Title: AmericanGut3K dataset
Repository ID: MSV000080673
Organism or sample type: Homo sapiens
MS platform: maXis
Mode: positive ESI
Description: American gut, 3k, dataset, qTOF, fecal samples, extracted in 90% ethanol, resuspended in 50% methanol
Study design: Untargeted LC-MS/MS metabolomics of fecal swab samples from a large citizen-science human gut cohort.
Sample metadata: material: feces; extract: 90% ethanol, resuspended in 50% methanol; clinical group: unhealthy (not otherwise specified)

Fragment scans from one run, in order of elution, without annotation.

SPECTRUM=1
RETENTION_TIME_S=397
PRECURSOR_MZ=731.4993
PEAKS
133.084:59
205.104:23
227.200:1000
228.204:183
229.206:35
253.217:31
355.262:20
731.497:178
$$$$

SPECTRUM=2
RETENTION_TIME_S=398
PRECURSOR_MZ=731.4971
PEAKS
89.061:21
133.086:33
144.077:28
175.094:23
177.111:37
205.109:24
227.200:1000
228.203:166
253.218:25
255.231:44
656.378:20
731.492:216
$$$$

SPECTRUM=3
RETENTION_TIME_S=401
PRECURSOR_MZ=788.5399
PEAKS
87.045:130
89.059:40
133.083:52
135.117:43
161.133:38
177.111:47
225.163:45
227.200:1000
228.204:163
309.255:91
369.281:53
729.421:68
784.414:46
788.539:424
$$$$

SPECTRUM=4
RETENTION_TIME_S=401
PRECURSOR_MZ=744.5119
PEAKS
87.044:232
133.084:76
143.088:36
177.110:48
227.200:1000
228.202:102
229.203:34
383.289:29
491.339:34
551.355:29
683.391:32
741.452:60
742.478:41
744.515:627
$$$$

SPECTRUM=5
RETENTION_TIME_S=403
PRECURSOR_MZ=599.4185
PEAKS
133.087:39
227.200:1000
228.203:148
255.229:66
599.421:194
$$$$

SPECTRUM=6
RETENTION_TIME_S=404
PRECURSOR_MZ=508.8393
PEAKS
89.059:121
133.085:88
177.111:48
211.206:59
227.201:417
228.204:65
255.231:1000
256.234:156
257.238:29
500.326:38
500.830:27
506.315:27
507.296:83
508.837:49
$$$$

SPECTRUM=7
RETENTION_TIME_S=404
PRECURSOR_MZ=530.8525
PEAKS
89.059:82
131.070:40
133.086:42
177.111:49
255.232:1000
256.235:196
303.102:35
457.279:64
519.860:42
520.370:29
522.340:46
522.836:58
529.298:299
530.849:68
$$$$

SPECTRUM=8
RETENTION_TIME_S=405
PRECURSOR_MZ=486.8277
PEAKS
85.102:26
89.059:160
133.085:72
177.110:31
188.103:27
210.117:31
211.205:47
232.129:30
255.231:1000
256.235:204
478.310:47
485.273:105
485.309:74
486.821:27
$$$$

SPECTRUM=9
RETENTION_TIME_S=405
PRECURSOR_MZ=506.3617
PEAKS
89.059:47
133.084:85
177.116:34
221.138:20
227.201:513
255.233:1000
256.236:169
257.236:21
387.247:32
500.334:25
$$$$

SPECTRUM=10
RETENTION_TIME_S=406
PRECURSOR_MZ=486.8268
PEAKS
89.060:121
133.084:59
177.110:40
211.206:73
233.231:27
255.231:1000
256.237:103
413.252:25
478.320:24
485.278:123
486.823:24
$$$$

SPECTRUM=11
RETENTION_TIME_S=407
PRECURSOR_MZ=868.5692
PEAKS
89.059:15
177.114:13
255.231:93
256.235:89
257.240:35
639.356:27
864.615:57
865.618:33
868.570:1000
$$$$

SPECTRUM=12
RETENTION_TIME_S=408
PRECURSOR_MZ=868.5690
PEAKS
133.086:16
255.232:95
256.234:69
257.239:26
639.359:23
864.615:63
865.624:29
868.569:1000
$$$$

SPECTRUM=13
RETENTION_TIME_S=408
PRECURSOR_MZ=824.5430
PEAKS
255.231:81
256.235:64
257.237:22
595.330:27
820.590:46
821.592:25
824.543:1000
$$$$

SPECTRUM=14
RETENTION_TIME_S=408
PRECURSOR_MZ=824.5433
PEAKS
255.233:75
256.235:60
257.238:22
595.332:27
820.588:48
821.597:24
824.543:1000
$$$$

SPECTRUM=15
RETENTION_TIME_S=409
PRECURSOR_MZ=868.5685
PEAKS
89.058:14
255.232:114
256.236:94
257.238:39
639.351:23
864.615:80
865.616:18
868.569:1000
$$$$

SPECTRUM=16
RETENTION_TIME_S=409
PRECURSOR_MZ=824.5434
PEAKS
255.231:76
256.235:62
257.238:25
595.330:20
820.590:50
821.590:27
824.543:1000
$$$$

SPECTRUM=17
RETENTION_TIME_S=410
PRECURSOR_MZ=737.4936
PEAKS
735.488:1000
737.494:106
$$$$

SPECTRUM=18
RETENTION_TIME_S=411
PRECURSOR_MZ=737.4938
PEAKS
735.487:1000
737.493:101
$$$$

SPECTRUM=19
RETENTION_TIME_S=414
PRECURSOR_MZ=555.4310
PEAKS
89.060:31
133.086:30
255.232:1000
256.235:170
537.400:137
538.401:52
555.430:61
$$$$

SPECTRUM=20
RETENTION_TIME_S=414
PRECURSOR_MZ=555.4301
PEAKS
89.060:29
133.085:30
255.232:1000
256.236:174
537.401:152
538.403:44
555.430:62
$$$$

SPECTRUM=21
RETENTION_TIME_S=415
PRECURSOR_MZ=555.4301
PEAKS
89.060:28
133.086:30
255.232:1000
256.235:170
537.400:134
538.402:46
555.429:67
$$$$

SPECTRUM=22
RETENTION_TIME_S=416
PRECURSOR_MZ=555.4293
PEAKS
89.060:31
133.085:30
255.232:1000
256.235:164
257.238:22
537.400:151
538.402:46
555.430:67
$$$$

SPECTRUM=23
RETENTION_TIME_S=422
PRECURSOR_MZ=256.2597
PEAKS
85.107:22
88.074:11
97.100:17
108.880:13
116.108:23
117.110:17
144.142:23
168.991:18
178.997:12
186.177:20
187.822:18
239.139:14
239.185:19
256.263:1000
$$$$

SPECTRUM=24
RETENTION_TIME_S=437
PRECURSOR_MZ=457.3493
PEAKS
162.946:43
195.936:60
245.198:51
279.077:41
284.268:67
307.262:113
308.271:62
309.265:38
314.208:44
335.271:53
339.752:43
387.166:51
455.787:44
457.350:1000
$$$$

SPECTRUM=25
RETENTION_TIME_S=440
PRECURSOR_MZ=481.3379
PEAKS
80.053:25
87.045:31
89.060:195
109.101:27
133.085:173
137.138:25
177.111:136
188.103:23
221.136:53
239.235:82
283.263:1000
284.266:208
285.271:23
479.335:56
$$$$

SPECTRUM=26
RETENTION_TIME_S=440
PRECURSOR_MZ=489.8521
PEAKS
81.070:22
89.058:53
133.086:92
137.138:25
171.135:30
177.109:34
221.137:41
239.236:49
255.236:31
283.263:1000
284.267:253
487.320:24
487.352:27
488.296:81
$$$$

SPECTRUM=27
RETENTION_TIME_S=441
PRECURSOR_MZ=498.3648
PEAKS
83.086:27
85.101:27
89.061:45
95.084:26
133.086:65
144.078:34
166.087:32
239.236:66
283.262:1000
284.266:144
373.209:29
492.327:31
492.832:48
$$$$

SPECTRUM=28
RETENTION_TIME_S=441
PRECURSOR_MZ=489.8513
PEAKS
81.071:35
87.045:24
89.063:55
109.099:43
133.085:135
171.138:34
177.113:50
239.239:37
255.231:29
283.177:26
283.263:1000
284.266:228
285.274:54
488.295:124
$$$$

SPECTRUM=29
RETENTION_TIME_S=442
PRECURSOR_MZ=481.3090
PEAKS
87.044:20
89.060:110
95.083:21
109.102:22
133.085:103
177.112:88
221.137:30
239.238:39
283.263:886
284.266:223
470.318:33
470.817:18
479.333:20
481.308:1000
$$$$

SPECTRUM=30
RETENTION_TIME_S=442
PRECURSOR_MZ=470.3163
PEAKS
89.059:47
95.087:71
123.114:30
133.085:104
177.114:67
188.105:48
210.115:28
239.233:63
283.263:1000
284.267:231
285.268:59
377.222:34
421.236:29
470.318:41
$$$$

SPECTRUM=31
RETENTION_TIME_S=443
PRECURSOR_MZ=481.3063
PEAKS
85.102:18
89.060:100
133.085:94
144.076:17
155.104:21
177.112:55
221.136:17
239.235:36
283.264:589
284.267:135
478.296:17
478.831:19
479.336:19
481.307:1000
$$$$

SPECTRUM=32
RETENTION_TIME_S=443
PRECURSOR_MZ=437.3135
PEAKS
85.103:43
87.042:37
89.061:352
98.983:161
133.086:341
155.098:45
177.112:130
199.154:42
283.264:1000
284.266:231
285.268:68
377.261:49
415.256:46
434.778:44
$$$$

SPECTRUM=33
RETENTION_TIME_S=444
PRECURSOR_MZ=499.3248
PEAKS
171.141:29
177.111:50
210.107:45
239.236:28
240.107:28
283.262:495
284.264:103
285.267:31
321.281:36
436.322:28
441.321:34
482.263:28
497.346:78
499.326:1000
$$$$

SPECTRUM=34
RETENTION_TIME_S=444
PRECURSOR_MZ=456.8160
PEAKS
83.083:35
89.062:111
95.085:30
97.100:32
133.085:254
176.865:29
177.113:86
219.125:49
239.235:132
283.264:1000
284.265:162
285.267:57
319.095:29
353.226:31
$$$$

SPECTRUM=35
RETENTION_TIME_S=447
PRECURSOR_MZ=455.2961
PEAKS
98.984:170
135.118:79
171.148:129
186.103:82
208.173:76
235.184:70
262.168:88
283.268:161
290.284:79
326.203:79
333.285:109
378.101:82
453.535:144
455.298:1000
$$$$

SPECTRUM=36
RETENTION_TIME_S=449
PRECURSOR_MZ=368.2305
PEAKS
135.121:60
196.090:85
205.094:91
251.097:147
283.263:119
285.272:85
309.277:69
321.123:97
368.233:1000
$$$$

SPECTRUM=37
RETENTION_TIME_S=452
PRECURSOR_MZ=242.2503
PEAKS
111.119:147
137.021:250
171.096:154
195.045:125
242.249:1000
$$$$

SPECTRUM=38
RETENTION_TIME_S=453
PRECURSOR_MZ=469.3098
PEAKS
187.060:23
271.055:26
285.276:32
297.277:40
310.155:29
362.690:30
408.175:38
409.234:34
431.314:25
453.317:23
466.538:146
466.782:32
467.537:67
469.314:1000
$$$$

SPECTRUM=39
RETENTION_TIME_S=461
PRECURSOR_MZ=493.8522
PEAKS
89.059:90
99.082:36
133.082:36
155.097:46
155.181:37
232.127:30
283.211:39
283.264:1000
284.270:146
362.226:50
373.235:32
454.168:30
477.373:96
485.343:37
$$$$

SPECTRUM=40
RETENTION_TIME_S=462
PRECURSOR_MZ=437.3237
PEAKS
85.101:61
98.984:633
100.990:49
111.121:94
116.998:57
133.081:43
195.137:92
217.155:49
235.184:47
277.210:57
283.174:45
284.270:69
352.170:53
437.322:1000
$$$$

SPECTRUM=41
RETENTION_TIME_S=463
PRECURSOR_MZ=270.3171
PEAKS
85.103:60
270.314:1000
$$$$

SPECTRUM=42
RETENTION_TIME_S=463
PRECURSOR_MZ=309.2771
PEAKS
123.083:47
165.127:68
223.144:55
243.939:74
267.160:63
268.299:60
270.285:60
274.093:60
291.214:66
309.275:1000
$$$$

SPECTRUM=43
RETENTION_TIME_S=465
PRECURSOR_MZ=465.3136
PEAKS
85.102:141
98.984:146
124.082:175
177.110:141
239.155:269
263.272:132
269.252:127
311.291:151
346.281:132
405.305:349
407.202:118
459.176:193
463.321:151
465.318:1000
$$$$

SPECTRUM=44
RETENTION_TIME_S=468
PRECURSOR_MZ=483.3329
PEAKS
89.057:28
133.090:30
147.075:28
155.102:41
188.101:35
188.910:34
241.198:32
281.005:34
298.959:29
341.722:44
480.386:37
481.264:31
481.350:1000
483.334:103
$$$$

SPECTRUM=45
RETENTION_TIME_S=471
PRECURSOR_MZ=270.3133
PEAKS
270.196:33
270.278:101
270.316:1000
$$$$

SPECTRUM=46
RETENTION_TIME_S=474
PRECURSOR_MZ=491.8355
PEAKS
89.061:167
133.085:154
171.136:80
172.141:34
177.111:47
199.173:55
221.141:36
227.202:74
267.267:37
297.278:57
311.237:42
311.293:1000
312.297:193
313.302:40
$$$$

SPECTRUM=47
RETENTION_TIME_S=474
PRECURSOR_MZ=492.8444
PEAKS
89.059:123
95.086:23
102.070:23
131.072:29
133.085:179
171.140:72
177.111:76
199.170:37
221.139:22
227.196:29
267.263:26
311.294:1000
312.298:164
484.323:24
$$$$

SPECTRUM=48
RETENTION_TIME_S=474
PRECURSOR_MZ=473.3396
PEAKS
89.060:152
95.085:35
133.086:142
155.101:43
171.137:102
177.111:111
178.113:33
227.197:79
265.169:34
268.277:33
311.295:1000
312.300:249
470.355:39
471.323:30
$$$$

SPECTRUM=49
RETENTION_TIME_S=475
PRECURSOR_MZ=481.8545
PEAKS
85.103:55
89.058:88
133.086:66
135.117:52
171.138:82
177.111:62
227.205:36
239.149:54
311.295:1000
312.295:257
348.720:43
421.236:39
478.493:35
480.298:206
$$$$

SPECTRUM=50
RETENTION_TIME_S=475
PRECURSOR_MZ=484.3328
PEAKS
81.071:29
85.102:37
89.060:76
95.084:50
131.071:32
171.137:24
177.114:43
188.099:21
221.134:33
267.270:43
311.295:1000
312.297:223
482.355:26
$$$$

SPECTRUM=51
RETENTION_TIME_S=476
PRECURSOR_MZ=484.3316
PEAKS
89.062:50
95.085:35
97.101:27
109.104:33
133.086:117
177.114:35
227.200:36
232.129:31
254.141:37
267.269:56
268.270:29
311.293:1000
312.298:215
313.301:29
$$$$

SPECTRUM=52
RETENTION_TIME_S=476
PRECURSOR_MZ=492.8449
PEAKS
83.088:39
85.099:33
89.058:108
133.085:70
177.115:94
221.141:36
227.201:35
267.264:35
311.255:51
311.296:1000
312.299:244
313.308:30
377.199:33
484.832:37
$$$$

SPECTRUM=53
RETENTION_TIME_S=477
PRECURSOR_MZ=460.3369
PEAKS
123.118:58
133.082:125
171.141:92
176.091:63
183.176:67
289.096:107
311.244:53
311.293:1000
312.295:111
313.296:58
329.195:89
345.157:76
456.283:74
458.287:183
$$$$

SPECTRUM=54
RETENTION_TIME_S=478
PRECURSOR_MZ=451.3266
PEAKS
89.061:437
95.085:53
97.103:45
133.085:354
134.088:40
171.137:163
175.096:43
177.110:187
227.209:43
228.197:55
267.270:72
311.296:1000
312.298:240
313.297:97
$$$$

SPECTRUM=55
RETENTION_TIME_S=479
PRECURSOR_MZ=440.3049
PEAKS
89.061:280
98.985:170
162.903:380
193.058:350
221.141:210
227.206:200
311.294:1000
312.299:570
373.745:180
377.331:180
377.823:280
379.210:170
438.508:730
$$$$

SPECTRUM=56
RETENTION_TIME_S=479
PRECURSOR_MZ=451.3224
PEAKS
87.046:102
89.060:207
99.986:82
133.088:373
168.109:88
177.094:88
183.170:168
191.004:82
227.198:82
267.269:96
268.271:127
309.189:109
311.296:1000
312.290:221
$$$$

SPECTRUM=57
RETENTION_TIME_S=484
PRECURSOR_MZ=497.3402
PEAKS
86.062:17
95.085:19
98.983:28
102.057:19
309.273:20
311.294:79
355.315:20
391.193:23
445.690:20
458.348:24
494.566:385
495.210:24
495.568:130
497.344:1000
$$$$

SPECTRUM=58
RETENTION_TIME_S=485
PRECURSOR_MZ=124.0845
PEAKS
124.037:52
124.055:130
124.088:1000
$$$$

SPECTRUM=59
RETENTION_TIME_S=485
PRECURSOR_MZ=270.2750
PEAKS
85.100:1000
137.102:695
$$$$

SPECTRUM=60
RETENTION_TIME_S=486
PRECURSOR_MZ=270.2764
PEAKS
84.079:54
167.125:59
190.091:45
270.276:1000
$$$$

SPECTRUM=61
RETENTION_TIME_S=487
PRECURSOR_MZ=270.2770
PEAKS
211.164:40
226.252:38
252.287:48
268.256:26
270.281:1000
$$$$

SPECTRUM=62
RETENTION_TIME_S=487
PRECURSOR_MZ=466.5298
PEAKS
203.168:639
227.199:1000
305.011:617
320.807:596
345.279:915
349.273:362
440.856:362
453.320:489
461.358:341
$$$$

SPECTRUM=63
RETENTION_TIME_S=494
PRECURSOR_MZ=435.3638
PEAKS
98.984:898
101.095:44
116.992:115
121.098:37
133.100:41
137.133:37
180.985:42
194.997:70
197.005:37
231.209:32
311.295:1000
312.297:222
377.251:34
417.360:65
$$$$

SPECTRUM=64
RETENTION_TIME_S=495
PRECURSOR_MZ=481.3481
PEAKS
85.029:65
137.134:49
170.188:54
195.132:52
271.258:52
311.295:1000
312.298:516
313.304:70
354.289:59
369.103:72
381.460:79
461.323:58
461.381:56
479.831:51
$$$$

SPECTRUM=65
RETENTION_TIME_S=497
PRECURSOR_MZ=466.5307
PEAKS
98.985:67
102.070:53
113.130:29
149.132:31
150.137:33
155.101:33
177.110:38
212.906:33
228.209:31
298.089:30
327.960:46
443.133:30
464.367:33
466.537:1000
$$$$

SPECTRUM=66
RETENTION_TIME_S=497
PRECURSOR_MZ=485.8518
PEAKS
130.082:72
133.093:69
145.102:47
164.817:47
169.998:47
175.134:51
177.116:49
207.097:45
232.178:47
233.190:60
308.183:45
351.202:54
477.354:94
483.365:1000
$$$$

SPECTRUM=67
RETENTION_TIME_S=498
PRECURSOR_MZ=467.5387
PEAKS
97.101:102
119.084:200
126.025:88
136.122:154
178.119:133
211.023:95
242.249:84
243.151:88
339.189:91
341.283:168
353.163:109
464.005:88
465.363:158
467.540:1000
$$$$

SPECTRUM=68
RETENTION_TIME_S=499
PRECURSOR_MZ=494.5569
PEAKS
89.060:331
97.100:188
98.985:1000
116.996:227
173.021:383
175.146:169
199.171:182
215.169:162
227.203:493
242.244:350
311.285:286
315.312:273
317.319:188
433.319:162
$$$$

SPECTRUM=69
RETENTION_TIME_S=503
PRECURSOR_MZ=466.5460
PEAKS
83.086:318
89.062:243
133.085:234
155.146:299
171.137:1000
183.174:280
199.173:570
227.202:663
239.149:234
242.277:355
255.232:392
272.227:243
342.172:337
443.446:243
$$$$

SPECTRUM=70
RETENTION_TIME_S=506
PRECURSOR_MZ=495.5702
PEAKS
98.970:99
98.987:290
105.944:107
155.013:84
211.149:88
215.129:111
240.257:107
267.184:149
269.040:111
309.284:111
373.306:221
474.271:111
492.507:115
495.573:1000
$$$$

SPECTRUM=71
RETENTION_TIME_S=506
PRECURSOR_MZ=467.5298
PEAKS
98.984:789
115.052:553
129.072:526
133.104:631
225.063:579
227.203:500
237.112:710
252.253:895
254.896:1000
255.232:947
256.956:579
385.760:500
$$$$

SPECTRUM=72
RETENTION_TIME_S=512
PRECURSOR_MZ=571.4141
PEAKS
81.030:91
115.110:115
117.092:140
173.152:166
175.131:46
185.133:64
214.159:96
227.203:64
231.197:74
275.110:50
289.239:44
568.570:59
569.404:1000
571.414:209
$$$$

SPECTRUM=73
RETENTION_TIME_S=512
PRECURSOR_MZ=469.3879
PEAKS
85.103:29
124.121:39
137.095:30
183.169:26
240.116:25
240.150:50
348.226:29
449.475:38
464.695:33
466.466:49
466.534:629
467.334:218
467.540:313
469.386:1000
$$$$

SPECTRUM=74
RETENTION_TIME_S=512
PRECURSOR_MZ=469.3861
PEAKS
151.103:30
237.081:23
240.826:30
309.186:33
342.281:36
426.217:30
439.844:32
466.537:797
466.966:25
467.331:261
467.385:25
467.437:36
467.540:371
469.388:1000
$$$$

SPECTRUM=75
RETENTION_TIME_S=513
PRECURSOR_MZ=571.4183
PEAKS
81.030:81
101.096:85
115.111:295
117.088:54
173.155:134
174.161:69
185.135:138
214.153:152
231.195:79
243.177:73
289.242:65
569.324:57
569.405:1000
571.418:261
$$$$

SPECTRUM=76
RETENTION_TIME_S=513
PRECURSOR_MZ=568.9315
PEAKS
81.030:607
97.097:607
99.077:579
115.111:1000
117.090:914
173.141:493
282.278:486
283.263:536
298.276:493
310.311:493
310.336:486
311.298:507
566.410:779
566.570:593
$$$$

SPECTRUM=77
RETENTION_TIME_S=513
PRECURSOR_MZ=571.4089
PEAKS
81.031:354
101.098:88
115.112:663
117.091:378
173.151:354
174.155:89
175.132:157
185.133:192
214.156:375
231.195:210
233.174:103
291.221:97
569.406:1000
571.411:382
$$$$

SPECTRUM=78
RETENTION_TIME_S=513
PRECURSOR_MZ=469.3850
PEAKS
88.047:48
138.133:36
147.117:35
184.175:33
224.067:36
225.033:40
243.287:30
466.437:64
466.533:705
467.241:33
467.334:169
467.456:51
467.538:508
469.387:1000
$$$$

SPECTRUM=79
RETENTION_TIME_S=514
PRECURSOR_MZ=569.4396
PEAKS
115.111:709
117.091:885
173.152:853
185.131:1000
214.156:737
227.199:230
231.194:493
269.720:387
289.236:410
301.219:258
311.290:216
566.413:299
566.556:405
567.559:207
$$$$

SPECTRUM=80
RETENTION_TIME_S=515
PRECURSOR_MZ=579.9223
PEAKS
99.080:258
115.112:814
173.152:716
174.157:186
185.133:325
214.156:201
298.749:283
311.292:1000
319.137:232
359.247:191
571.423:366
577.406:283
577.543:206
579.920:196
$$$$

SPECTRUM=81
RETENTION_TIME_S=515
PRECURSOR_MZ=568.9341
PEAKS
81.032:339
115.113:287
117.090:253
173.152:1000
175.133:247
185.134:178
214.152:305
227.202:333
231.193:253
233.175:305
243.176:198
310.304:287
311.299:549
565.569:261
$$$$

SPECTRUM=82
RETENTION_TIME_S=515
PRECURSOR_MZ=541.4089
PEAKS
87.043:76
115.075:43
173.115:46
217.079:50
225.115:43
283.276:144
300.288:46
301.283:70
312.304:51
363.252:51
397.305:45
538.532:104
539.541:84
541.409:1000
$$$$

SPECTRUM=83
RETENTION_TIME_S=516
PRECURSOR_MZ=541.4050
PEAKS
87.044:79
225.054:62
233.175:70
283.264:77
299.278:77
299.303:56
313.302:51
466.526:51
525.201:49
527.247:51
538.529:114
539.362:104
539.587:51
541.409:1000
$$$$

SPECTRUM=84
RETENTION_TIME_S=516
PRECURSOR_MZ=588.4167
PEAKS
87.046:77
89.058:69
117.090:124
133.082:93
175.138:78
227.201:1000
228.204:291
265.243:65
309.284:69
428.954:58
585.440:150
586.049:74
586.384:65
586.439:126
$$$$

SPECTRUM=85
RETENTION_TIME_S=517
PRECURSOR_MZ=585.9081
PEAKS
89.060:88
117.091:102
199.169:137
227.200:1000
228.207:118
233.175:82
255.225:85
287.180:88
309.283:178
475.322:70
582.404:173
582.910:139
583.404:136
585.902:124
$$$$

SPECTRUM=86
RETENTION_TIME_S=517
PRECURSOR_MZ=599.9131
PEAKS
87.040:111
115.113:79
131.104:61
175.132:74
199.167:111
227.199:1000
228.208:182
229.205:75
247.165:59
272.702:63
345.228:49
373.779:47
416.310:50
585.427:53
$$$$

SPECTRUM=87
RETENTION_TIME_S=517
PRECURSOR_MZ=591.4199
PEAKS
87.045:91
115.110:88
117.092:81
133.090:180
227.200:1000
228.200:91
310.309:319
311.306:111
327.334:96
588.392:868
588.889:610
589.388:345
589.890:99
591.422:474
$$$$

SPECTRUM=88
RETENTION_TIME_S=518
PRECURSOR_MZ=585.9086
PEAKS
133.084:36
175.129:31
183.171:52
199.134:68
227.200:1000
228.203:133
309.275:45
323.221:37
341.287:28
582.400:130
582.910:115
583.415:107
583.931:73
585.908:338
$$$$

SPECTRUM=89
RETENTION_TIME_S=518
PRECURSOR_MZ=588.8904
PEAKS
101.099:59
102.070:42
133.083:59
175.133:60
199.168:82
227.200:1000
228.204:228
255.228:88
309.273:49
585.367:42
585.901:339
586.401:116
586.922:117
588.885:530
$$$$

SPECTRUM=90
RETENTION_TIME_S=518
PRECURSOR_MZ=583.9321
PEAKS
95.086:40
117.091:35
163.157:43
227.201:1000
228.201:103
283.268:97
294.202:35
311.314:36
377.212:36
457.283:40
460.843:39
572.435:36
581.388:36
582.417:182
$$$$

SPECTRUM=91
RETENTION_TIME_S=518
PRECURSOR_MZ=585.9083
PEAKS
117.093:32
127.844:29
133.089:29
199.169:83
227.199:1000
228.203:122
255.229:36
301.203:49
359.279:38
582.406:35
582.911:35
583.421:55
583.933:76
585.908:303
$$$$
